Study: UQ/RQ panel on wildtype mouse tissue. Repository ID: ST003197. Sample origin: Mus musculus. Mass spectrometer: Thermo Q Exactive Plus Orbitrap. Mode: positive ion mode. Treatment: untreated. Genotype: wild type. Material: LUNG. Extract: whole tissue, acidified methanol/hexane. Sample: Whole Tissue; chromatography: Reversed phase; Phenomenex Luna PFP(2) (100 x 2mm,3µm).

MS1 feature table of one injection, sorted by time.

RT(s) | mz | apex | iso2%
256 | 754.510 | 2.8e4 | -
256 | 741.581 | 2.7e4 | -
256 | 727.566 | 2.6e4 | -
256 | 776.451 | 2.3e4 | -
256 | 754.622 | 2.3e4 | -
257 | 842.697 | 6.4e4 | -
257 | 813.633 | 6.3e4 | -
257 | 656.510 | 5.8e4 | -
257 | 871.718 | 5.8e4 | -
257 | 839.669 | 5.8e4 | -
257 | 932.679 | 5.7e4 | -
257 | 633.500 | 5.3e4 | -
257 | 827.603 | 4.8e4 | -
257 | 829.613 | 4.8e4 | -
257 | 796.645 | 4.8e4 | 78
257 | 705.495 | 4.7e4 | -
257 | 789.531 | 4.2e4 | -
257 | 605.623 | 4.2e4 | -
257 | 888.753 | 4.2e4 | -
257 | 726.591 | 4.2e4 | -
257 | 873.634 | 4.1e4 | -
257 | 879.293 | 3.8e4 | -
257 | 687.512 | 3.8e4 | -
257 | 771.433 | 3.6e4 | -
257 | 701.536 | 3.4e4 | -
257 | 859.541 | 3.1e4 | -
257 | 725.450 | 3.1e4 | -
257 | 652.548 | 2.8e4 | -
257 | 990.740 | 2.8e4 | -
257 | 697.511 | 2.7e4 | -
257 | 657.385 | 2.6e4 | -
257 | 831.485 | 2.3e4 | -
258 | 638.464 | 6.1e4 | -
259 | 710.472 | 3.3e4 | -
259 | 763.494 | 2.6e4 | -
259 | 738.633 | 2.9e4 | -
259 | 779.610 | 2.5e4 | -
260 | 761.586 | 6.0e4 | -
260 | 695.443 | 5.2e4 | -
260 | 744.582 | 4.0e4 | -
260 | 846.639 | 3.9e4 | -
260 | 766.649 | 3.0e4 | -
260 | 724.485 | 3.0e4 | -
260 | 714.566 | 2.6e4 | -
260 | 685.528 | 2.5e4 | -
261 | 842.676 | 5.6e4 | -
261 | 930.719 | 5.4e4 | -
261 | 833.563 | 4.9e4 | -
261 | 846.624 | 4.3e4 | -
261 | 644.365 | 4.2e4 | -
261 | 769.607 | 4.1e4 | -
261 | 970.718 | 4.1e4 | -
261 | 888.739 | 3.8e4 | -
261 | 853.592 | 3.6e4 | -
261 | 768.614 | 3.6e4 | -
261 | 979.688 | 3.5e4 | -
261 | 971.738 | 3.4e4 | -
261 | 962.726 | 3.2e4 | -
261 | 605.526 | 3.2e4 | -
261 | 694.449 | 2.9e4 | -
261 | 860.697 | 2.8e4 | -
261 | 790.537 | 2.8e4 | -
261 | 692.032 | 2.7e4 | -
261 | 650.546 | 2.3e4 | -
261 | 906.657 | 5.0e4 | -
261 | 815.636 | 4.5e4 | -
261 | 626.498 | 3.4e4 | -
261 | 924.764 | 3.3e4 | -
261 | 825.667 | 3.1e4 | -
261 | 963.708 | 2.5e4 | -
261 | 980.722 | 2.3e4 | -
262 | 766.531 | 4.0e4 | -
262 | 903.618 | 3.8e4 | -
263 | 698.537 | 2.7e4 | -
263 | 865.153 | 5.4e4 | -
263 | 684.547 | 4.5e4 | -
263 | 661.443 | 3.8e4 | -
263 | 699.526 | 3.2e4 | -
263 | 795.537 | 3.1e4 | -
264 | 643.457 | 3.3e4 | -
264 | 808.661 | 2.8e4 | -
264 | 854.687 | 2.3e4 | -
264 | 894.176 | 3.2e4 | -
264 | 722.630 | 3.1e4 | -
264 | 958.726 | 2.6e4 | -
265 | 800.642 | 3.6e4 | -
265 | 726.599 | 3.3e4 | -
265 | 641.449 | 2.8e4 | -
265 | 618.422 | 2.5e4 | -
266 | 622.452 | 4.2e4 | -
266 | 678.587 | 3.1e4 | -
266 | 646.616 | 3.1e4 | -
266 | 686.539 | 3.0e4 | -
266 | 890.640 | 2.7e4 | -
266 | 854.601 | 2.5e4 | -
267 | 743.425 | 6.2e4 | -
267 | 946.723 | 5.9e4 | -
267 | 839.685 | 5.1e4 | -
267 | 694.454 | 4.6e4 | -
267 | 600.613 | 4.5e4 | -
267 | 769.614 | 4.0e4 | -
267 | 849.580 | 4.0e4 | -
267 | 742.584 | 3.5e4 | -
267 | 970.714 | 3.4e4 | -
267 | 741.579 | 3.1e4 | -
267 | 763.501 | 3.1e4 | -
267 | 667.399 | 3.0e4 | -
267 | 890.781 | 2.6e4 | -
267 | 735.470 | 2.3e4 | -
267 | 706.482 | 2.3e4 | -
267 | 626.597 | 5.6e4 | -
267 | 608.578 | 5.2e4 | -
268 | 899.681 | 6.3e4 | -
268 | 750.658 | 4.1e4 | -
269 | 738.651 | 3.3e4 | -
269 | 625.595 | 2.9e4 | -
269 | 679.595 | 2.3e4 | -
269 | 727.411 | 5.8e4 | -
269 | 993.674 | 5.4e4 | -
269 | 828.647 | 4.7e4 | -
269 | 699.521 | 4.6e4 | -
269 | 875.627 | 4.6e4 | -
269 | 823.574 | 4.3e4 | -
269 | 737.466 | 4.2e4 | -
269 | 712.454 | 3.8e4 | -
269 | 976.716 | 3.8e4 | -
269 | 990.744 | 3.7e4 | -
269 | 628.511 | 3.7e4 | -
269 | 600.348 | 3.3e4 | -
269 | 620.531 | 2.9e4 | -
269 | 609.356 | 2.4e4 | -
270 | 845.630 | 6.8e4 | -
270 | 875.784 | 6.8e4 | -
270 | 848.628 | 6.4e4 | -
270 | 748.520 | 6.4e4 | -
270 | 877.595 | 6.4e4 | -
270 | 862.627 | 6.4e4 | -
270 | 971.744 | 6.2e4 | 76
270 | 751.490 | 6.1e4 | -
270 | 793.679 | 5.9e4 | -
270 | 847.621 | 5.9e4 | -
270 | 637.393 | 5.7e4 | -
270 | 729.535 | 5.7e4 | -
270 | 727.584 | 5.5e4 | -
270 | 833.429 | 5.2e4 | -
270 | 807.549 | 5.1e4 | -
270 | 985.729 | 5.1e4 | -
270 | 977.708 | 5.0e4 | -
270 | 674.490 | 4.8e4 | -
270 | 629.479 | 4.8e4 | -
270 | 979.690 | 4.4e4 | -
270 | 846.751 | 4.1e4 | -
270 | 703.498 | 3.9e4 | -
270 | 667.413 | 3.7e4 | -
270 | 991.674 | 3.4e4 | -
270 | 987.740 | 3.4e4 | -
270 | 636.419 | 3.1e4 | -
270 | 849.769 | 2.8e4 | -
271 | 851.553 | 6.5e4 | -
271 | 683.539 | 6.3e4 | -
271 | 721.481 | 5.9e4 | -
271 | 794.562 | 5.8e4 | -
271 | 738.493 | 4.8e4 | -
271 | 767.657 | 4.5e4 | -
271 | 996.677 | 3.6e4 | -
271 | 606.550 | 3.5e4 | -
271 | 851.745 | 2.9e4 | -
271 | 983.690 | 6.0e4 | -
271 | 880.778 | 5.9e4 | -
271 | 645.557 | 5.9e4 | -
271 | 716.570 | 5.4e4 | -
271 | 838.618 | 5.1e4 | -
271 | 805.582 | 5.1e4 | -
271 | 713.572 | 4.8e4 | -
271 | 627.534 | 3.0e4 | -
272 | 849.609 | 6.7e4 | -
272 | 840.691 | 6.4e4 | -
272 | 964.786 | 6.0e4 | -
272 | 852.720 | 5.9e4 | -
272 | 790.565 | 5.2e4 | -
272 | 711.571 | 5.1e4 | -
272 | 742.596 | 4.9e4 | -
272 | 669.543 | 4.7e4 | -
272 | 948.653 | 3.2e4 | -
272 | 948.785 | 3.1e4 | -
272 | 986.730 | 3.0e4 | -
272 | 989.707 | 3.0e4 | -
272 | 988.728 | 2.8e4 | -
272 | 662.457 | 2.4e4 | -
272 | 739.602 | 2.4e4 | -
272 | 726.589 | 4.7e4 | -
272 | 741.606 | 4.7e4 | -
272 | 796.656 | 4.5e4 | -
272 | 670.550 | 3.9e4 | -
272 | 668.629 | 3.1e4 | -
272 | 694.569 | 2.5e4 | -
273 | 808.708 | 4.9e4 | -
273 | 740.614 | 4.5e4 | -
273 | 729.633 | 4.3e4 | -
273 | 708.636 | 4.0e4 | -
